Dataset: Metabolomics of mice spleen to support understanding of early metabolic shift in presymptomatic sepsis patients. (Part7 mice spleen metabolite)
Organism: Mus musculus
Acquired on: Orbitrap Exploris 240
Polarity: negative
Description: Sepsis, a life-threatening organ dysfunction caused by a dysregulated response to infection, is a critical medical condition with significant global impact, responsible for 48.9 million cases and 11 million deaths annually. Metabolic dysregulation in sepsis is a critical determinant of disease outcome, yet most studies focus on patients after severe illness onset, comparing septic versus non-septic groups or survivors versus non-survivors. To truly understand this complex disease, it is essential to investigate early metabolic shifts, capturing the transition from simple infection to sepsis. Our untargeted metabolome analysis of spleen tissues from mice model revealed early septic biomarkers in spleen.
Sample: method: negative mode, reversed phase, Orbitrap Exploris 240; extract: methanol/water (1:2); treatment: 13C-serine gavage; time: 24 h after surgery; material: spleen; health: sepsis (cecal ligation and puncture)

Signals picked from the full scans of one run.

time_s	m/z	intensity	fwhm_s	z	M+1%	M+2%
339	780.921	7.1e4	3	2	85	-
339	381.163	5.2e5	3	-	-	-
339	318.167	4.0e5	3	1	15	-
339	274.141	3.4e5	3	-	-	-
339	288.157	2.0e5	3	1	13	-
339	442.032	1.6e5	3	-	-	-
339	364.172	1.1e5	3	-	-	-
339	691.333	1.0e5	3	-	-	-
339	314.136	8.9e4	3	-	-	-
339	212.104	7.5e4	3	-	-	-
340	636.308	6.7e4	3	-	-	-
341	317.126	4.2e5	3	1	18	-
341	344.183	4.2e5	3	1	13	-
341	609.337	2.4e5	3	-	-	-
341	393.128	2.1e5	3	-	-	-
341	424.058	2.0e5	3	1	22	-
341	396.127	1.4e5	3	-	-	-
341	379.060	9.5e4	3	-	-	-
341	389.183	8.8e4	3	-	-	-
341	267.073	6.5e4	3	-	-	-
341	507.118	6.3e4	2	-	-	-
341	379.175	6.3e4	3	-	-	-
341	497.262	4.3e5	3	-	-	-
341	488.158	3.7e5	2	-	-	-
341	399.225	3.3e5	3	1	20	-
341	524.135	3.1e5	2	-	-	-
341	272.162	2.4e5	3	1	18	-
341	220.129	1.7e5	3	-	-	-
341	292.130	1.5e5	3	-	-	-
341	399.272	1.3e5	3	-	-	-
341	380.230	1.2e5	3	-	-	-
341	285.107	1.2e5	3	-	-	-
341	590.285	6.6e4	3	-	-	-
342	306.008	5.0e5	3	-	-	-
342	341.984	2.6e5	3	1	35	73
342	317.045	2.3e5	3	-	-	-
342	307.016	1.6e5	3	-	-	-
342	329.183	1.6e5	3	-	-	-
342	360.178	1.6e5	3	-	-	-
342	308.005	1.5e5	3	-	-	-
